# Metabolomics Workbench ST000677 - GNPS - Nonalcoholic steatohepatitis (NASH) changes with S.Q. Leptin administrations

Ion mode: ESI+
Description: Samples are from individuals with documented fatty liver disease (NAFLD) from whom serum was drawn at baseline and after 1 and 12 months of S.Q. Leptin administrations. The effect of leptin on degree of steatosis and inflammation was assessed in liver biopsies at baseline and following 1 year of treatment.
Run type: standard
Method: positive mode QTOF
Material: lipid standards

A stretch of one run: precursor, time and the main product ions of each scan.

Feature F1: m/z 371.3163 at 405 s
268.9757; 1000
371.3199; 443
59.0621; 247
166.9507; 231
129.0531; 150
268.2625; 95
266.9755; 89
164.9517; 72
147.0629; 59
355.0617; 56
266.9987; 52
354.3475; 51
241.1822; 49
259.1990; 45

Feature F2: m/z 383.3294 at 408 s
301.1405; 1000
383.3300; 966

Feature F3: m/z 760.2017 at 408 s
760.2001; 1000
371.0998; 341
355.0700; 271
429.0872; 101
281.0510; 74
445.1168; 50
223.0620; 40
266.9972; 38
297.0807; 34
341.0150; 27
207.0321; 15
503.1015; 12

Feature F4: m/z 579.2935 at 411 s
301.1407; 1000
579.2922; 190

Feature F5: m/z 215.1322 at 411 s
154.9745; 1000
113.9508; 889
131.9608; 308
155.9990; 197
173.1291; 166
113.0343; 151
112.9238; 134
102.1278; 128
173.1006; 83
131.0840; 72
89.0337; 60

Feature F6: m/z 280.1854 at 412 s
149.0230; 1000
150.0265; 978
206.0896; 189
205.0859; 67
121.0285; 39
122.0318; 33

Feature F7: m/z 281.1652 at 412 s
151.0281; 1000
150.0256; 782
149.0228; 540
281.1652; 282
207.0903; 191
206.0902; 87
205.0829; 38
121.0287; 33
122.0317; 33

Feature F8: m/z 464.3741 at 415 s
464.3751; 1000
74.0979; 630
447.1169; 110
431.0795; 40
341.0270; 34
223.0563; 32
149.0222; 21
429.0834; 19
429.2596; 19

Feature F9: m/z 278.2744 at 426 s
158.0109; 1000
149.0252; 967
98.9756; 430
205.0857; 423
261.2422; 294
243.1263; 245
127.0717; 53
243.0997; 49

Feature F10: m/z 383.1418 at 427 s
301.1420; 1000
383.1472; 118

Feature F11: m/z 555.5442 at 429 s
537.5339; 1000
265.2701; 302
555.5439; 246
266.2747; 232
264.2692; 134
519.5229; 89
535.5276; 72
267.2778; 68
536.5325; 36
284.2848; 36
283.2807; 33

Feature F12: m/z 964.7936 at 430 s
574.5167; 1000
964.7939; 604
413.2648; 174

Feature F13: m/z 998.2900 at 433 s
998.2874; 1000
371.1005; 211
355.0697; 176
429.0886; 152
963.2502; 146
445.1201; 145
503.1070; 82
281.0500; 60
341.0172; 56
519.1384; 28
266.9983; 16
297.0818; 15
223.0628; 12
415.0395; 11

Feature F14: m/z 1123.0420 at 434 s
847.2624; 1000
575.5147; 729
574.5225; 475
571.4973; 411
576.5164; 397
847.2917; 308
570.3820; 189
574.5483; 158
571.4105; 158
571.3885; 142
558.5659; 141
571.4409; 95
569.3745; 95
570.4881; 47

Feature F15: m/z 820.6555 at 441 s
762.5970; 1000
820.6505; 221
184.0731; 103

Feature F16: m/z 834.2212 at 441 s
834.2158; 1000
371.1035; 276
355.0664; 245
445.1195; 155
429.0908; 96
281.0508; 71
341.0181; 67
223.0609; 30
774.4763; 30
267.0005; 28
297.0852; 23
762.5767; 23
447.1030; 18
762.6219; 16

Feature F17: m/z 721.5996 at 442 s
580.5357; 1000
579.5336; 178

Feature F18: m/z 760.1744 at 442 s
580.5389; 1000
579.5340; 779
492.3444; 144
739.0243; 88
580.5845; 78
715.4517; 58
760.1744; 50
266.9945; 35

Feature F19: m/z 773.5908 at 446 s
762.5989; 1000
773.5897; 182
184.0732; 124
725.5051; 116
763.6030; 64
601.5137; 63
579.5363; 36

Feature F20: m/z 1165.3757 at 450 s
784.5796; 1000
1165.3706; 905
725.5071; 73
785.5824; 42

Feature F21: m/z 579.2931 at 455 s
301.1406; 1000
579.2889; 220

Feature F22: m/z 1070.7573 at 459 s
663.4523; 1000
680.4787; 283
1070.7592; 166
607.3871; 109
551.3328; 36

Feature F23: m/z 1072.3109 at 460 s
1072.3083; 1000
355.0685; 128
371.1015; 123
1037.2703; 103
445.1194; 97
429.0876; 90
503.1077; 44
281.0511; 33
341.0181; 29
519.1400; 18
577.1266; 14
266.9995; 9
297.0827; 8
221.0829; 7

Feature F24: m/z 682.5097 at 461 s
665.4608; 1000
609.3953; 237
553.3361; 138
497.2696; 90
496.2726; 70
552.3329; 66
608.3923; 56
664.4531; 31

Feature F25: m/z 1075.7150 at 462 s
1075.7058; 1000
685.4345; 851
413.2657; 131

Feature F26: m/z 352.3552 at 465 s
352.3542; 1000
74.0974; 639
86.0964; 29

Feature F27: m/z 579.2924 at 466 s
301.1420; 1000
579.2906; 163

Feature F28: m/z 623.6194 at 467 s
623.6227; 1000
59.0649; 75
565.5560; 36
565.5343; 24
545.2948; 24

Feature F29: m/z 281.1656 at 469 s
151.0284; 1000
150.0268; 832
149.0233; 535
281.1657; 261
207.0918; 212
206.0896; 87
205.0848; 35
122.0313; 34
121.0273; 32

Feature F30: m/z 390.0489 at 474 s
355.0718; 1000
149.0203; 578
373.0975; 446
355.2044; 435
349.0596; 259
373.1739; 223
348.9959; 172
59.0629; 160
88.1119; 152
355.2350; 130
355.2869; 87
312.9517; 82
312.9292; 82
267.8710; 76
